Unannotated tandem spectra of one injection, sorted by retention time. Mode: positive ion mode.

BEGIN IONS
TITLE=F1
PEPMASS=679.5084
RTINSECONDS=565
184.0697 16
283.2607 29
284.2610 5
297.2755 43
298.2807 4
311.2419 4
311.2896 67
312.2969 8
320.8620 3
367.2424 8
398.3680 4
654.0950 3
654.4275 9
654.7657 4
676.4020 3
676.4410 3
677.4609 13
679.5077 100
END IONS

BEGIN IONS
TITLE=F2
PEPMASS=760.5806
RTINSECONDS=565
124.9975 2
184.0707 100
185.0721 6
216.9173 2
226.9477 3
757.5146 32
757.9138 1
758.0164 26
758.5151 15
759.0164 5
760.5793 5
END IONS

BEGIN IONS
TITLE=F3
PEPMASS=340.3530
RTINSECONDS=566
71.0495 1
88.0755 15
262.2574 1
338.3382 9
340.3530 100
END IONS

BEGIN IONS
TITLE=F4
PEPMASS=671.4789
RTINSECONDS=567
100.0746 2
119.0863 3
142.1205 3
158.9620 2
184.0695 7
226.9477 5
283.2592 6
311.2909 8
312.2932 2
335.2130 9
336.2181 5
337.2668 2
391.2399 6
392.2433 2
623.0140 2
668.6110 4
668.7713 12
669.1014 13
669.4517 12
669.7776 4
671.4789 100
END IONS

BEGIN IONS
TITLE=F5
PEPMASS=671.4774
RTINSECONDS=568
119.0835 2
184.0706 4
226.9476 2
229.1400 1
265.9585 2
283.2598 2
284.2629 1
311.2893 3
312.3001 1
335.2140 8
336.2199 2
337.2716 2
391.2402 4
392.2436 2
668.6052 2
668.7672 5
669.1096 6
669.4529 6
669.7852 2
671.4802 100
END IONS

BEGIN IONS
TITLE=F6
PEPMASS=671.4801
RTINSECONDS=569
129.9867 1
158.9656 1
184.0699 2
226.9504 2
265.9564 2
283.2579 4
284.2628 1
311.2908 3
312.2893 2
335.2151 12
336.2187 2
337.2692 1
391.2422 2
392.2444 1
531.3654 1
557.3778 1
571.3922 1
668.4579 1
668.7652 2
669.0976 2
669.4607 3
671.4787 100
END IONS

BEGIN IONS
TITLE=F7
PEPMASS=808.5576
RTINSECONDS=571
86.0981 4
129.9866 2
146.9797 18
158.9629 2
164.0049 3
164.9902 3
184.0705 100
185.0746 5
207.9941 7
226.9474 7
265.9580 6
603.5255 5
604.5341 2
605.5311 4
623.4602 3
623.4988 4
624.5108 3
624.5600 3
625.4748 4
625.5081 9
626.5046 4
627.5262 5
628.5237 3
671.4818 7
672.4774 4
747.4777 6
748.4792 3
748.5551 2
749.5037 11
750.5080 6
751.4880 2
792.5769 3
805.5252 4
806.4554 2
806.5590 7
808.5511 54
END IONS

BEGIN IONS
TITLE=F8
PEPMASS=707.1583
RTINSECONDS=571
90.9770 4
129.9864 4
184.0703 34
185.0731 7
216.9204 7
226.9479 12
265.9569 6
311.2884 9
339.2908 5
356.0668 5
432.0808 5
549.3659 5
685.7752 4
703.4745 5
703.7883 9
704.1284 5
704.4770 5
705.4136 7
705.5200 100
707.1625 39
END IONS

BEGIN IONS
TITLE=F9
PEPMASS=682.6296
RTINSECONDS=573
158.9620 5
184.0669 3
216.9185 5
226.9477 4
283.2600 40
284.2643 12
297.2756 56
298.2804 10
311.2908 100
312.2946 21
313.2975 5
398.3576 3
679.4608 4
680.4586 4
682.6262 52
END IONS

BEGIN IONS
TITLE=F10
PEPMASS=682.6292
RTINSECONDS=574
158.9617 4
184.0700 7
216.9202 7
226.9470 5
283.2598 46
284.2633 13
297.2275 4
297.2758 70
298.2809 14
311.2896 100
312.2941 28
313.2651 4
325.3104 4
398.3578 4
679.4592 4
682.6271 64
END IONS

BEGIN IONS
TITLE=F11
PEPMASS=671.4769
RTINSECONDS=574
184.0686 4
226.9506 7
265.9579 8
283.2616 8
284.2595 3
311.2878 5
333.2026 10
335.2151 3
391.2426 4
592.4803 7
668.5978 3
669.2311 3
669.3080 3
669.4632 100
669.6147 3
671.4742 45
END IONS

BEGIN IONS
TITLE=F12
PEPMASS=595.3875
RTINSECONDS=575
90.9759 6
158.9598 13
184.0713 6
184.8840 11
216.9179 5
226.9469 17
252.8741 25
320.8625 11
595.3937 100
END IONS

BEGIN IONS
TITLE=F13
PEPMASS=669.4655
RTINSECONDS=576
90.9742 3
158.9624 10
226.9480 14
283.2557 3
284.2633 3
297.2758 2
311.2899 10
312.2924 3
333.2010 7
334.2010 3
337.2712 2
389.2252 6
592.4850 9
622.0229 15
623.0276 2
667.4970 2
669.4635 100
END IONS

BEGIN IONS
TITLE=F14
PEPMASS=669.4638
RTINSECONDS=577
90.9754 2
158.9621 7
184.0735 2
200.9501 4
216.9179 2
226.9464 18
283.2546 6
284.2632 4
293.2150 2
311.2898 15
312.2943 2
333.1996 12
335.2128 2
337.2690 2
389.2285 6
592.4785 4
622.0244 5
629.3608 3
644.0820 3
644.4186 2
644.7606 2
669.4631 100
END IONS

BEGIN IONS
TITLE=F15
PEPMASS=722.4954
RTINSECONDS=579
90.9749 4
119.0854 9
146.9810 5
158.9636 5
184.0699 100
185.0722 7
216.9233 4
226.9465 16
228.9467 4
540.4728 18
541.4702 5
605.5457 4
625.5130 5
664.4626 17
665.4634 10
719.4808 5
720.5696 5
END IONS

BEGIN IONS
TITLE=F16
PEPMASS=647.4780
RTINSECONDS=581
90.9767 4
158.9610 4
226.9489 4
306.8922 2
335.2133 10
336.2238 4
391.2386 4
644.0898 22
644.4262 27
644.7595 23
645.0934 7
645.3809 3
645.4440 6
647.4767 100
END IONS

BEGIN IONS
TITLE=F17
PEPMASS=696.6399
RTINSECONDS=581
90.9761 4
158.9629 9
184.0702 19
216.9186 3
218.9175 6
226.9488 14
282.2780 5
283.2635 5
309.2776 3
311.2902 100
312.2932 24
313.3042 6
354.8928 3
629.4706 3
673.4388 3
673.7837 4
693.4747 5
696.6429 38
END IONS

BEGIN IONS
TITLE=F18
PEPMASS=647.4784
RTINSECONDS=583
90.9775 2
158.9573 4
216.9176 2
226.9483 5
320.8591 2
335.2141 11
336.2197 2
391.2376 4
519.3575 2
644.0878 27
644.4247 37
644.7587 21
645.0906 10
645.3588 5
645.4344 5
645.7382 2
647.4791 100
END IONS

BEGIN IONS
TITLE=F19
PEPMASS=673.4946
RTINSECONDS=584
158.9560 2
184.0698 4
200.9503 3
226.9512 5
265.9583 4
335.2093 7
391.2373 2
563.3821 3
629.7536 2
670.4652 20
671.4754 15
673.4924 100
END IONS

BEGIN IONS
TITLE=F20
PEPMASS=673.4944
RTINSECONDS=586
90.9771 2
184.0708 5
184.8880 2
216.9200 2
226.9468 6
265.9556 7
283.2607 4
311.2845 2
335.2162 7
391.2443 2
670.4704 12
671.4788 8
671.5326 2
673.4923 100
END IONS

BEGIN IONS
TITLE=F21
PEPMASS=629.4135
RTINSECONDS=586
158.9623 20
184.8860 6
216.9189 6
218.9184 7
226.9461 30
265.9557 7
571.3625 6
629.4100 100
END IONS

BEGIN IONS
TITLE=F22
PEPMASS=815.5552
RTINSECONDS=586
158.9630 3
184.0702 46
185.0709 2
207.9910 4
226.9450 8
320.8570 2
627.5190 3
637.4823 3
738.4955 2
761.4595 4
812.5007 4
812.5789 3
813.5008 2
813.5503 3
815.5509 100
END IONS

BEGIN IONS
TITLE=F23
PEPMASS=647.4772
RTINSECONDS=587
90.9781 1
158.9612 1
184.0712 1
216.9213 1
226.9489 2
265.9619 1
313.2725 2
335.2137 10
336.2152 2
391.2383 3
392.2397 1
507.3687 1
533.3712 1
548.3870 1
644.0909 3
644.4252 4
644.7567 3
645.0942 1
645.4233 1
645.4828 1
647.4783 100
END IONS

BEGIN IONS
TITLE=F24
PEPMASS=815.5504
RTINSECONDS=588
146.9807 2
158.9604 3
184.0702 36
185.0709 2
186.1227 3
207.9945 3
226.9462 7
233.1706 2
243.9379 2
389.2496 2
629.5432 2
647.4807 3
737.4763 3
761.4587 4
812.5027 5
812.6019 2
813.5203 3
815.5525 100
END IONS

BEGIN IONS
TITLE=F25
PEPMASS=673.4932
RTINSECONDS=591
90.9757 1
129.9845 1
158.9641 1
184.0712 1
200.9499 1
226.9501 2
265.9568 2
335.2122 8
336.2189 2
339.2825 1
391.2383 4
392.2489 1
533.3782 1
671.4697 3
673.4933 100
END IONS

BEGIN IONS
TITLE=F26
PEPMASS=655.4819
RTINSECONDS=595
216.9187 7
226.9492 13
265.9538 3
297.2353 4
311.2932 5
319.2154 8
653.4683 6
655.4834 100
END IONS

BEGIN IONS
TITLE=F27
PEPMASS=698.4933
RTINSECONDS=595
90.9750 3
107.0815 2
119.0832 31
120.0859 3
129.0567 4
129.9849 2
135.0777 2
145.0988 2
158.9616 7
184.0702 8
226.9483 22
239.2359 3
252.2632 8
264.2650 100
265.2690 17
266.2716 2
282.2744 7
283.2758 4
311.2510 3
311.2907 75
312.2933 19
362.9228 3
385.2895 4
490.4867 2
502.4878 5
504.5106 3
520.5038 14
521.5062 5
522.5104 2
653.4369 5
678.1050 3
678.4448 3
682.5522 11
695.4339 2
696.6449 15
698.4905 5
END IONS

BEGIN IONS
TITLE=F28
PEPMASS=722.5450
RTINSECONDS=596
90.9764 1
119.0832 9
129.0521 1
133.0637 1
158.9614 4
184.0708 17
216.9200 3
226.9482 8
605.5418 2
655.4867 3
656.4886 2
664.4626 2
665.4733 1
679.4365 1
719.4968 4
719.9785 1
722.5462 100
END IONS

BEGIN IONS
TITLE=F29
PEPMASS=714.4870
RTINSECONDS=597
158.9635 12
184.0675 7
216.9190 4
226.9490 10
227.1967 6
255.2279 86
256.2306 14
283.2586 100
284.2610 19
310.8275 4
311.2869 11
312.2857 40
313.2854 6
337.2733 4
340.3167 34
341.3163 11
352.2794 6
353.2834 5
380.3043 7
381.3118 4
573.4830 5
590.5047 11
591.4981 4
645.4037 4
645.4597 22
646.4653 6
652.4619 6
653.4653 4
693.1248 5
711.5187 5
712.1339 11
712.4750 18
712.8015 8
714.4855 85
END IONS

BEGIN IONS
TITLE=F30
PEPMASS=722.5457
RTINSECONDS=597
111.0411 2
117.0723 2
119.0830 16
135.0793 2
158.9621 2
184.0705 22
216.9170 2
226.9476 12
243.9380 3
320.8558 1
655.4728 4
679.4492 1
719.4794 3
719.9880 2
720.4794 2
720.5767 2
722.5451 100
END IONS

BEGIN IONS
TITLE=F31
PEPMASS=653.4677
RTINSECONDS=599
107.9634 3
158.9622 7
216.9227 3
226.9489 11
243.9337 3
252.8752 3
283.2628 2
317.2000 6
318.2072 2
373.2329 7
650.0951 2
650.4306 3
653.4669 100
END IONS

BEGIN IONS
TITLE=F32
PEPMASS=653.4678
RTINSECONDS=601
90.9778 2
158.9617 2
216.9194 1
226.9490 9
243.9356 2
252.8728 2
265.9562 2
311.2922 2
317.2030 14
318.2062 2
337.2651 2
373.2295 7
374.2377 2
634.0934 3
634.4251 2
634.7568 2
653.4666 100
END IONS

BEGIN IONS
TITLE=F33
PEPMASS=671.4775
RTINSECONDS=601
129.9837 5
158.9629 9
226.9474 17
264.2699 3
265.9610 14
283.2581 5
311.2857 6
333.1962 12
389.2267 3
390.2276 4
648.7616 10
649.0959 8
668.4301 5
668.6125 5
669.4576 12
669.5953 4
669.9629 5
671.4775 100
END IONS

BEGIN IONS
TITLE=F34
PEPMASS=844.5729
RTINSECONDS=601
158.9619 3
184.0695 13
216.9198 7
226.9500 10
265.9559 3
430.9064 3
842.5703 3
844.5777 100
END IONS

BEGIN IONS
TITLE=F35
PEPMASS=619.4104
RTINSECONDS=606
185.9458 2
204.9715 3
226.9497 3
247.9308 3
269.9338 3
287.9419 4
289.9379 6
292.9172 3
329.9520 4
331.9518 10
332.9340 3
349.9520 3
351.9519 5
352.9317 2
353.9490 7
371.9671 3
373.9590 3
391.9630 4
393.9643 20
395.9610 3
413.9693 18
415.9636 17
416.9613 3
455.9825 21
457.9788 4
475.9853 20
477.9824 39
478.9695 4
493.9968 3
495.9892 5
519.9901 3
539.9995 100
540.9951 7
558.0120 41
559.0130 4
619.4103 31
END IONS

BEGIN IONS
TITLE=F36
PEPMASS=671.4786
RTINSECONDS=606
90.9738 6
129.9852 7
158.9600 13
197.9699 7
216.9187 6
226.9474 29
243.9386 6
265.9601 17
283.2603 8
311.2877 13
333.2029 8
339.2852 6
389.2223 5
668.1068 11
668.4440 24
668.6782 10
668.7753 20
668.9511 6
669.4574 46
669.9570 31
671.4794 100
END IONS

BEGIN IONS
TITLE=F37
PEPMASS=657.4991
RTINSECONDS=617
90.9743 7
129.9845 6
158.9614 13
216.9198 13
218.9155 5
226.9490 13
265.9573 4
319.2209 11
320.2229 4
320.8583 8
375.2469 6
639.4283 5
653.7701 8
654.0988 18
654.4221 8
654.7696 10
655.4863 88
657.4986 100
END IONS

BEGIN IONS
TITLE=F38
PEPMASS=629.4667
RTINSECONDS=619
90.9743 4
158.9618 12
200.9538 2
218.9167 2
226.9464 11
265.9567 2
317.2031 7
318.2060 2
373.2276 3
558.4772 5
559.4814 3
629.4662 100
END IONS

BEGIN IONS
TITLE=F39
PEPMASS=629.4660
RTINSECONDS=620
90.9750 5
129.9824 2
158.9612 7
184.8868 1
218.9155 4
226.9488 11
313.2717 2
317.2035 11
318.2064 4
373.2254 8
374.2307 3
558.4789 17
559.4850 7
560.4838 1
627.4466 1
629.4679 100
END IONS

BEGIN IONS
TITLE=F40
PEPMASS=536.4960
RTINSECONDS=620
90.9770 2
95.0842 2
129.9853 6
158.9605 1
197.9703 2
200.9508 1
226.9492 3
250.2494 10
251.2535 2
256.2582 2
262.2493 100
263.2064 1
263.2531 18
264.2594 4
265.9585 3
280.2601 18
281.2617 3
282.2760 2
500.4824 2
518.4907 4
519.4925 2
END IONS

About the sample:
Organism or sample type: Mus musculus
Acquired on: impact
Preparation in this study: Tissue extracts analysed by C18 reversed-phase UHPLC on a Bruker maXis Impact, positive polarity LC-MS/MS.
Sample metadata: material: uterus; treatment: GBS colonization; method: C18 RP-UHPLC positive maXis Impact
